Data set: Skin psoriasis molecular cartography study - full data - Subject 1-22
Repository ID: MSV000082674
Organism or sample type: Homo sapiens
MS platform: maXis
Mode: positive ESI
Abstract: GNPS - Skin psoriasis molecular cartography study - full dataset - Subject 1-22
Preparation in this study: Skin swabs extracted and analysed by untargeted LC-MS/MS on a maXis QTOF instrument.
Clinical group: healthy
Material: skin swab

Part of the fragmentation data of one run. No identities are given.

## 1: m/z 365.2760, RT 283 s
161.105 / 12
176.971 / 11
184.070 / 10
233.114 / 6
237.150 / 16
241.230 / 11
263.214 / 11
282.183 / 12
299.097 / 8
305.168 / 10
343.159 / 10
363.126 / 6
363.275 / 18
365.276 / 100

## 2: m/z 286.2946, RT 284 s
106.074 / 4
183.174 / 8
240.233 / 100
241.235 / 21
286.294 / 27

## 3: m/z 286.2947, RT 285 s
183.176 / 5
240.232 / 100
241.234 / 20
286.293 / 16

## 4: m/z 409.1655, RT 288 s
123.040 / 8
239.050 / 8
270.124 / 6
283.162 / 8
343.219 / 11
349.242 / 6
359.253 / 12
367.002 / 11
371.238 / 8
375.985 / 7
382.123 / 3
407.222 / 7
409.168 / 100

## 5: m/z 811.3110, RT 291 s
383.750 / 6
409.162 / 11
410.163 / 9
425.137 / 100
425.217 / 7
426.132 / 24
427.137 / 12
428.151 / 6
599.103 / 4

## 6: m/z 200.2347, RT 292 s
120.986 / 9
153.972 / 9
175.088 / 9
196.003 / 9
200.236 / 100

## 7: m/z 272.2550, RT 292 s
152.069 / 18
184.176 / 15
230.066 / 11
254.252 / 46
272.256 / 100

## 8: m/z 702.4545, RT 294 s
175.132 / 16
280.262 / 43
298.271 / 17
316.286 / 100
324.236 / 14
327.214 / 14
410.161 / 15
411.167 / 16
441.151 / 11
448.119 / 11
580.204 / 10
644.012 / 13
664.027 / 11
700.421 / 12

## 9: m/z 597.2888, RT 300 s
111.080 / 24
175.098 / 32
243.172 / 21
254.252 / 23
270.015 / 26
277.090 / 23
361.016 / 22
377.141 / 26
405.046 / 25
531.205 / 27
531.959 / 26
543.363 / 26
595.331 / 32
597.293 / 100

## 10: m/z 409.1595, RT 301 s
109.099 / 61
179.010 / 84
215.054 / 66
253.154 / 63
275.154 / 38
303.307 / 24
355.093 / 84
367.075 / 32
367.134 / 76
371.213 / 100
407.241 / 49

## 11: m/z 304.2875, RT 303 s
143.109 / 8
191.112 / 6
251.262 / 8
257.111 / 6
257.262 / 16
268.260 / 16
282.996 / 4
286.266 / 10
287.278 / 27
304.284 / 100

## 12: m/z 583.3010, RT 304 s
95.046 / 21
127.109 / 16
166.059 / 17
167.114 / 17
169.000 / 21
233.125 / 16
239.144 / 23
254.131 / 18
263.146 / 16
306.029 / 19
343.143 / 16
504.130 / 18
567.301 / 17
583.305 / 100

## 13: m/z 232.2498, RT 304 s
187.000 / 100
230.249 / 92

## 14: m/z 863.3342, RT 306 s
176.081 / 10
177.054 / 100
178.059 / 18
203.107 / 8
220.068 / 7
252.140 / 8
283.150 / 9
293.235 / 9
351.155 / 7
411.174 / 8
459.065 / 7
523.868 / 8
576.118 / 11
669.311 / 7

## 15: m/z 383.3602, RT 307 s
149.095 / 22
251.115 / 14
254.222 / 16
276.696 / 4
279.111 / 11
291.194 / 14
313.146 / 13
337.062 / 12
338.300 / 22
360.250 / 15
363.261 / 10
365.084 / 18
381.229 / 6
383.362 / 100

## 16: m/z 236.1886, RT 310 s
86.098 / 100
119.046 / 38
212.946 / 25
236.185 / 78

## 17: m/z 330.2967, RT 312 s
149.061 / 16
161.140 / 16
228.224 / 14
262.258 / 18
264.266 / 47
265.269 / 18
274.253 / 14
277.253 / 16
292.269 / 29
294.187 / 20
294.278 / 100
295.280 / 34
312.294 / 22
330.294 / 50

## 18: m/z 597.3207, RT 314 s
168.070 / 13
168.107 / 14
171.106 / 10
177.113 / 15
178.114 / 12
231.197 / 11
245.044 / 11
268.257 / 13
321.142 / 13
336.214 / 10
409.221 / 18
540.098 / 10
595.350 / 11
597.321 / 100

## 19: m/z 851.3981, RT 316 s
177.105 / 5
207.068 / 11
245.941 / 5
381.018 / 6
433.242 / 6
435.229 / 6
437.191 / 100
438.198 / 44
479.185 / 5
563.978 / 6
583.974 / 7
808.000 / 36
809.012 / 5
809.996 / 7

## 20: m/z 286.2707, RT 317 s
85.101 / 6
88.079 / 5
121.098 / 5
163.150 / 6
197.188 / 7
204.019 / 5
238.258 / 14
251.163 / 6
253.089 / 5
268.264 / 100
269.258 / 16
270.243 / 4

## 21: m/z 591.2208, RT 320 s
125.095 / 14
133.081 / 16
137.058 / 16
163.077 / 12
176.088 / 12
177.109 / 12
189.091 / 31
203.105 / 30
205.043 / 18
221.110 / 18
247.057 / 100
327.158 / 51
359.188 / 12
591.221 / 46

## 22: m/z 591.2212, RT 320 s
133.087 / 22
137.060 / 79
175.078 / 21
176.079 / 23
189.087 / 36
203.105 / 26
205.045 / 20
221.137 / 19
247.059 / 92
247.111 / 18
248.060 / 26
327.161 / 100
407.208 / 18
591.217 / 29

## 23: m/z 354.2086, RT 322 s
111.041 / 8
147.085 / 10
213.048 / 7
229.159 / 7
235.039 / 8
295.160 / 9
313.180 / 47
331.191 / 100
332.203 / 7
333.310 / 11
335.220 / 8
349.197 / 9
352.247 / 8
354.213 / 10

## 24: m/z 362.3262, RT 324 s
127.108 / 14
131.085 / 16
233.143 / 17
247.135 / 10
251.145 / 15
262.256 / 7
326.315 / 40
329.260 / 5
341.123 / 24
344.318 / 21
359.131 / 31
360.253 / 5
362.330 / 100

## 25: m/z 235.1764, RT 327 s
86.098 / 27
122.963 / 4
159.008 / 3
217.088 / 4
219.164 / 2
225.027 / 2
235.179 / 100

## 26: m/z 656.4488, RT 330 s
109.105 / 11
117.094 / 18
121.101 / 10
149.126 / 12
164.101 / 11
177.108 / 13
252.263 / 12
264.270 / 21
282.278 / 100
283.281 / 30
300.288 / 86
301.291 / 46
306.177 / 10
397.282 / 10

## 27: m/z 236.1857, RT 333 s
86.098 / 100
163.107 / 18
166.082 / 35
189.144 / 24
207.158 / 15
212.955 / 20

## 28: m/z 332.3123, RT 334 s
97.096 / 10
213.184 / 7
223.060 / 19
261.150 / 16
264.256 / 9
283.084 / 5
288.028 / 6
296.295 / 13
314.301 / 23
332.316 / 100

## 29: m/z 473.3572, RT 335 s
177.101 / 22
182.158 / 21
183.167 / 48
202.110 / 23
202.137 / 38
212.165 / 96
213.171 / 31
228.158 / 66
315.241 / 21
370.303 / 41
371.163 / 21
409.320 / 17
428.193 / 18
473.359 / 100

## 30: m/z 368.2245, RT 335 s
97.064 / 18
189.104 / 15
198.074 / 11
201.128 / 15
309.201 / 9
326.166 / 16
327.203 / 40
327.249 / 13
328.211 / 14
329.223 / 11
345.212 / 100
346.210 / 30
347.204 / 12
368.228 / 12

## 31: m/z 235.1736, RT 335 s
86.096 / 100
99.988 / 21
209.046 / 17
218.107 / 24
219.000 / 13
230.090 / 20

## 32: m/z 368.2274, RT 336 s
143.103 / 14
233.160 / 12
290.975 / 13
327.194 / 66
328.201 / 8
329.209 / 28
345.122 / 9
345.208 / 100
345.742 / 5
346.212 / 42
347.224 / 11
348.184 / 7
366.239 / 6

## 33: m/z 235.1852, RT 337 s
86.096 / 100
88.101 / 29
95.088 / 22
177.071 / 31
217.109 / 19

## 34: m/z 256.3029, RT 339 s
89.063 / 4
167.084 / 5
240.260 / 3
256.300 / 100

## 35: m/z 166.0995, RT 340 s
105.034 / 16
124.086 / 17
143.995 / 15
162.008 / 10
166.097 / 100

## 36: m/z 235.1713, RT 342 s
86.096 / 100
87.097 / 43
115.111 / 73
141.032 / 57

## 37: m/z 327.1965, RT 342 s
92.061 / 53
104.061 / 45
105.071 / 49
143.087 / 67
182.038 / 40
183.039 / 67
185.029 / 100
199.042 / 40
245.219 / 26
251.202 / 55
265.260 / 51
273.229 / 47
285.287 / 88
290.298 / 78

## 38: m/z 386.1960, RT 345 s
105.069 / 100
119.051 / 24
125.093 / 21
203.102 / 28
221.154 / 12
249.109 / 6
250.258 / 22
268.991 / 14
283.099 / 16
369.168 / 18
370.163 / 15

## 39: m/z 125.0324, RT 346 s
84.959 / 100

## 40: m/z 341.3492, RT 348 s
111.082 / 3
144.115 / 10
153.051 / 7
200.081 / 7
263.087 / 9
277.085 / 5
296.295 / 66
297.299 / 25
298.301 / 6
299.194 / 8
325.258 / 4
339.249 / 4
341.352 / 100

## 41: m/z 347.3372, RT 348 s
139.039 / 29
197.098 / 18
217.029 / 24
230.064 / 22
240.271 / 25
251.238 / 29
289.096 / 32
292.293 / 35
310.305 / 41
328.310 / 29
328.335 / 41
338.876 / 24
345.181 / 6
347.339 / 100

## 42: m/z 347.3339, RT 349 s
111.118 / 37
122.108 / 36
151.070 / 42
227.052 / 16
263.079 / 24
263.169 / 28
310.305 / 17
310.858 / 10
323.869 / 34
328.319 / 73
345.160 / 13
345.294 / 17
347.329 / 100

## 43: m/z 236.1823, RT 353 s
86.095 / 100
125.037 / 18
137.063 / 26
177.162 / 16
194.982 / 11
236.186 / 37

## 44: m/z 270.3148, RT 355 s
269.054 / 14
269.199 / 18
269.217 / 28
269.284 / 16
270.221 / 14
270.318 / 100

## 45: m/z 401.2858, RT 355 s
171.074 / 3
236.096 / 2
245.062 / 2
296.297 / 34
297.296 / 4
298.294 / 3
395.436 / 2
399.233 / 3
399.313 / 4
399.367 / 10
401.291 / 100

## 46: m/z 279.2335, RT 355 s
95.086 / 56
109.102 / 63
123.077 / 49
131.089 / 67
196.155 / 64
237.185 / 31
243.044 / 100

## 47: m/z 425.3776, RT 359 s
322.311 / 100
323.314 / 21

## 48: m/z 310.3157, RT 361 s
95.090 / 67
113.127 / 87
176.115 / 98
191.067 / 88
199.067 / 80
251.201 / 62
292.160 / 90
293.213 / 92
293.239 / 100
308.331 / 87

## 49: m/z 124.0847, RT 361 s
123.088 / 8
124.036 / 31
124.086 / 100

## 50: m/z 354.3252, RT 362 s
113.080 / 39
187.141 / 47
211.039 / 40
219.105 / 38
263.234 / 42
265.106 / 42
279.240 / 32
285.173 / 36
299.302 / 31
313.295 / 45
331.304 / 100
332.293 / 39
337.266 / 33
338.334 / 68

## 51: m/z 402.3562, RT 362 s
109.102 / 19
158.799 / 13
172.994 / 30
173.134 / 16
175.151 / 22
245.045 / 25
264.048 / 20
283.260 / 100
283.343 / 26
284.256 / 20
297.295 / 27
339.351 / 17
363.203 / 35
372.324 / 12

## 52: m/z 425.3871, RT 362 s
322.310 / 100
323.314 / 15

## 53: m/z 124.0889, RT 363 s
75.400 / 3
124.085 / 100

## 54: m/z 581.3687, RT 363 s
133.082 / 60
173.128 / 23
200.126 / 24
227.124 / 20
235.132 / 27
275.163 / 31
276.148 / 21
283.186 / 19
287.066 / 22
303.136 / 22
438.237 / 19
460.268 / 21
509.282 / 18
581.365 / 100

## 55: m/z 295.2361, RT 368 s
95.086 / 29
105.079 / 7
151.106 / 16
167.143 / 9
179.142 / 21
195.104 / 20
210.961 / 17
249.223 / 28
258.133 / 28
277.215 / 100
278.222 / 19
295.239 / 84

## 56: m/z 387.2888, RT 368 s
214.921 / 9
237.110 / 13
246.240 / 8
246.296 / 12
247.133 / 10
249.969 / 10
250.119 / 9
299.052 / 3
350.345 / 7
385.034 / 9
385.210 / 20
385.295 / 7
387.292 / 100

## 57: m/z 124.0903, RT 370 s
123.096 / 7
124.037 / 57
124.086 / 100

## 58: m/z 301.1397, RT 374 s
169.131 / 13
176.112 / 9
199.146 / 9
258.260 / 4
299.100 / 10
301.137 / 100

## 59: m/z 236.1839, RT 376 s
86.098 / 91
97.991 / 41
194.942 / 45
195.111 / 34
208.024 / 26
212.950 / 38
236.183 / 100

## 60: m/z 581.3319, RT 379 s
85.102 / 14
111.078 / 14
127.152 / 16
133.086 / 46
146.093 / 15
155.081 / 16
155.098 / 15
177.117 / 52
211.095 / 13
221.151 / 24
227.129 / 17
283.169 / 15
393.225 / 24
581.338 / 100

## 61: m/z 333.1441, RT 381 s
76.041 / 54
151.069 / 22
169.134 / 22
175.106 / 22
197.079 / 23
205.135 / 21
240.274 / 21
242.246 / 8
291.110 / 23
331.202 / 100

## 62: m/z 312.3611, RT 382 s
79.055 / 8
91.052 / 4
111.114 / 6
127.150 / 7
133.063 / 4
144.938 / 5
175.114 / 10
215.145 / 5
250.107 / 5
271.179 / 5
293.230 / 6
310.209 / 5
310.343 / 22
312.359 / 100

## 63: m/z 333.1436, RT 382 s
91.052 / 32
164.869 / 17
174.979 / 19
175.111 / 40
176.118 / 19
214.042 / 27
228.099 / 17
240.273 / 19
244.027 / 14
331.217 / 28
333.140 / 100

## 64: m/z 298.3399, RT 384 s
141.125 / 33
149.130 / 8
179.176 / 38
183.133 / 100
185.027 / 10
191.170 / 26
197.158 / 29
233.228 / 42
257.239 / 30
261.227 / 42
279.231 / 83
280.239 / 38

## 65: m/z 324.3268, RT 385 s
98.983 / 18
116.075 / 16
128.041 / 12
186.215 / 11
221.112 / 7
264.264 / 8
267.262 / 9
281.150 / 16
285.270 / 7
324.326 / 100

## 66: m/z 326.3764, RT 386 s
121.097 / 12
178.118 / 6
186.220 / 8
189.046 / 11
304.172 / 4
324.328 / 23
326.381 / 100

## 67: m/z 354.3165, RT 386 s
147.083 / 22
173.130 / 21
183.139 / 24
230.145 / 23
267.078 / 26
311.285 / 25
317.212 / 20
331.306 / 100
332.309 / 44
335.290 / 24
338.332 / 50
349.309 / 27
352.687 / 23
354.317 / 62

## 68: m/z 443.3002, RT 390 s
117.088 / 8
177.109 / 11
205.089 / 13
235.153 / 7
252.201 / 9
275.107 / 9
318.260 / 10
338.302 / 8
351.210 / 7
365.109 / 9
413.207 / 10
430.337 / 7
435.284 / 10
443.297 / 100

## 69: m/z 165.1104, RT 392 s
164.140 / 73
165.119 / 100

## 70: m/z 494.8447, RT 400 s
89.060 / 62
118.059 / 27
131.067 / 31
133.085 / 100
135.096 / 28
162.134 / 24
169.189 / 23
177.112 / 90
223.155 / 22
277.105 / 23
351.204 / 48
389.297 / 20
461.292 / 23
474.384 / 26

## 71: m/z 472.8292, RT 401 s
89.061 / 100
117.079 / 22
133.087 / 64
177.111 / 48
243.151 / 32
276.151 / 29
283.186 / 24
371.737 / 32
373.212 / 36
375.194 / 30
386.735 / 23
391.320 / 25
437.230 / 27
472.829 / 26

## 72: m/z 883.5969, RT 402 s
118.091 / 8
133.087 / 7
230.084 / 9
265.163 / 8
283.258 / 10
368.960 / 7
709.367 / 8
730.425 / 7
765.391 / 8
767.388 / 7
865.599 / 7
879.631 / 7
881.543 / 7
883.594 / 100

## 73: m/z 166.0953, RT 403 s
148.093 / 100

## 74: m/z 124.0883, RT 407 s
124.037 / 23
124.087 / 100

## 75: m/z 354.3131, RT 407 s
89.061 / 11
99.069 / 10
107.052 / 10
117.071 / 11
153.160 / 14
209.233 / 11
246.234 / 11
259.089 / 11
263.228 / 10
313.290 / 26
314.293 / 14
331.308 / 100
332.309 / 28
333.317 / 17

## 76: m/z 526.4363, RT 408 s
89.056 / 28
102.070 / 11
107.073 / 10
133.086 / 58
177.111 / 46
208.132 / 11
221.135 / 17
327.201 / 100
328.201 / 25
341.177 / 13
380.242 / 10
503.314 / 12
510.395 / 13
526.433 / 87

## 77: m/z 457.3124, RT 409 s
158.052 / 4
177.113 / 3
188.097 / 5
189.122 / 4
214.167 / 5
255.059 / 5
270.246 / 8
275.110 / 18
355.203 / 3
434.128 / 3
441.312 / 5
441.348 / 4
455.243 / 4
457.315 / 100

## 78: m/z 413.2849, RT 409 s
155.102 / 3
177.129 / 5
200.102 / 5
222.142 / 5
311.284 / 7
339.249 / 4
352.357 / 38
353.358 / 7
371.119 / 4
378.201 / 3
395.373 / 3
411.187 / 4
411.208 / 3
413.287 / 100

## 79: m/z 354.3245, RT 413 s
95.011 / 15
131.087 / 16
147.085 / 20
167.124 / 13
186.215 / 13
209.128 / 13
220.184 / 11
237.074 / 14
264.237 / 11
313.291 / 44
314.299 / 21
331.301 / 100
332.307 / 44
333.301 / 10

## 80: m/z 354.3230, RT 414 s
97.045 / 7
111.119 / 7
133.078 / 6
135.080 / 7
247.245 / 8
263.247 / 6
269.264 / 7
294.292 / 6
313.291 / 13
331.304 / 86
331.878 / 5
332.316 / 9
352.349 / 8
354.319 / 100

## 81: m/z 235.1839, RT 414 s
86.095 / 100
87.097 / 59
192.132 / 51
194.957 / 63
212.957 / 65

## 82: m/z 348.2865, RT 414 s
99.045 / 12
113.128 / 7
182.149 / 5
199.167 / 11
257.915 / 10
259.103 / 10
266.112 / 4
283.238 / 8
348.286 / 100

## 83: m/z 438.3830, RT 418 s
133.089 / 25
239.214 / 14
259.111 / 19
261.109 / 17
271.265 / 17
293.131 / 10
334.040 / 17
339.288 / 16
353.169 / 25
390.151 / 13
419.417 / 15
421.352 / 100
422.360 / 21
438.378 / 22

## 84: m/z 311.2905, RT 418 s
93.072 / 96
96.088 / 98
189.017 / 100
208.015 / 69
293.283 / 73
311.288 / 92

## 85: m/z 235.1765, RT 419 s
86.096 / 27
87.102 / 7
97.064 / 2
217.034 / 8
235.180 / 100

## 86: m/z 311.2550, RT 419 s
171.115 / 12
191.174 / 21
217.046 / 13
250.248 / 15
293.288 / 19
311.251 / 100

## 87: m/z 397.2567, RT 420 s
159.114 / 12
164.155 / 11
201.164 / 8
231.078 / 8
243.122 / 7
296.301 / 7
297.257 / 10
317.305 / 11
319.187 / 8
328.012 / 11
352.355 / 100
353.358 / 18
379.303 / 6
395.371 / 19

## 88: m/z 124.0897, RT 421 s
123.595 / 2
124.033 / 21
124.086 / 100
124.172 / 3
124.208 / 2

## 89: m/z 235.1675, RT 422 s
86.095 / 100
211.994 / 16
217.106 / 28

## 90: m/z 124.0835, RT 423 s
107.335 / 2
124.087 / 100

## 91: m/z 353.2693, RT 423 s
95.028 / 24
101.044 / 18
129.073 / 19
147.080 / 16
181.125 / 16
182.189 / 12
195.102 / 17
211.095 / 13
222.046 / 10
311.280 / 12
313.299 / 26
331.306 / 100
332.304 / 46
334.303 / 15
